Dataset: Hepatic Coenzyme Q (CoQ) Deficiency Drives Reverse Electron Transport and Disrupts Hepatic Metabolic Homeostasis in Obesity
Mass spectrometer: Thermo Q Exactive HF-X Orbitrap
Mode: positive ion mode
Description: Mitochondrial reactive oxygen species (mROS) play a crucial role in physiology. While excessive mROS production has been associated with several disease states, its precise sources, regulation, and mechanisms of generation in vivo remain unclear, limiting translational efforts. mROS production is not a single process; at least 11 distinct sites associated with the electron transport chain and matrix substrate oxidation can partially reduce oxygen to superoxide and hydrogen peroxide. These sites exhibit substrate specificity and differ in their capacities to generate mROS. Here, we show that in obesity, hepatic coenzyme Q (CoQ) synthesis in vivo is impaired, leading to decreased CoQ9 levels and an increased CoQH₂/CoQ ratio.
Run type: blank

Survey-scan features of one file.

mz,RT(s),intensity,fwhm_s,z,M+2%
75.056,580,9.7e3,17,-,-
282.048,582,1.7e4,105,-,-
183.150,582,1.3e4,56,-,-
166.134,582,1.1e4,11,-,-
218.975,582,1.0e4,9,-,-
110.072,582,9.7e3,20,-,-
278.106,583,1.9e4,125,-,-
114.069,583,1.2e4,34,-,-
346.132,583,1.0e4,31,-,-
203.035,583,9.6e3,19,-,-
116.071,584,1.8e4,125,-,-
185.081,584,1.5e4,46,-,-
120.983,584,8.4e3,17,-,-
133.134,586,2.6e4,169,-,-
195.074,586,1.7e4,15,-,-
99.971,586,1.6e4,9,-,-
145.015,586,1.3e4,11,-,-
195.174,586,1.3e4,11,-,-
240.005,586,1.1e4,24,-,-
251.047,586,1.1e4,21,-,-
229.034,586,9.9e3,9,-,-
252.144,587,1.7e4,55,-,-
266.106,587,1.7e4,82,-,-
432.900,587,1.3e4,13,-,-
164.930,587,1.0e4,19,-,-
252.123,588,2.1e4,66,-,-
222.074,588,1.5e4,42,-,-
229.236,588,1.3e4,79,-,-
152.107,588,1.2e4,13,-,-
325.144,588,1.1e4,11,-,-
242.175,588,1.1e4,14,-,-
101.060,588,1.0e4,31,-,-
275.095,590,1.4e4,64,-,-
72.045,590,1.1e4,9,-,-
146.081,590,1.1e4,24,-,-
183.025,590,1.0e4,12,-,-
157.084,591,2.8e4,529,-,-
111.056,591,1.5e4,49,-,-
401.174,592,1.6e4,96,-,-
294.228,592,1.2e4,11,-,-
241.059,592,1.1e4,5,-,-
426.883,592,1.1e4,8,-,-
372.231,592,1.1e4,30,-,-
265.887,592,1.0e4,26,-,-
145.014,594,2.3e4,115,-,-
244.191,594,9.6e3,11,-,-
293.209,595,1.6e4,26,-,-
181.974,595,1.2e4,7,-,-
175.083,595,1.0e4,20,-,-
92.038,595,9.9e3,10,-,-
343.004,596,2.1e4,149,-,-
241.050,596,1.3e4,44,-,-
418.848,596,1.2e4,7,-,-
233.202,596,1.1e4,16,-,-
140.986,596,1.1e4,48,-,-
199.170,596,1.1e4,11,-,-
300.885,596,1.1e4,18,-,-
298.111,598,1.4e4,37,-,-
114.114,598,1.4e4,57,-,-
492.855,598,1.3e4,12,-,-
198.185,598,1.2e4,10,-,-
229.034,598,1.1e4,14,-,-
239.216,599,1.4e4,94,-,-
207.150,599,1.4e4,8,-,-
408.939,599,1.3e4,50,-,-
70.066,599,1.3e4,146,-,-
456.861,599,1.3e4,27,-,-
181.982,599,1.1e4,42,-,-
163.123,600,2.8e4,504,-,-
175.986,600,1.3e4,48,-,-
464.883,600,1.2e4,24,-,-
114.070,600,1.2e4,8,-,-
109.077,600,1.1e4,16,-,-
188.958,600,1.1e4,15,-,-
116.002,600,1.1e4,11,-,-
200.201,600,1.0e4,18,-,-
194.079,602,3.5e4,217,-,-
252.929,602,2.0e4,62,-,-
321.131,602,1.7e4,93,-,-
317.115,602,1.5e4,177,-,-
121.085,602,1.3e4,34,-,-
209.102,602,1.2e4,16,-,-
429.241,602,1.2e4,35,-,-
272.186,602,1.1e4,7,-,-
95.061,602,1.1e4,57,-,-
274.894,602,1.1e4,12,-,-
332.953,602,1.0e4,11,-,-
151.087,602,9.6e3,13,-,-
84.045,602,9.6e3,17,-,-
414.270,603,2.2e4,203,-,-
257.073,603,1.7e4,86,-,-
183.150,603,1.5e4,28,-,-
210.957,603,1.1e4,15,-,-
133.080,605,1.6e4,145,-,-
290.884,605,1.3e4,76,-,-
363.164,605,9.9e3,11,-,-
148.097,605,9.8e3,12,-,-
153.074,606,1.4e4,33,-,-
139.972,606,1.2e4,21,-,-
81.045,606,9.9e3,10,-,-
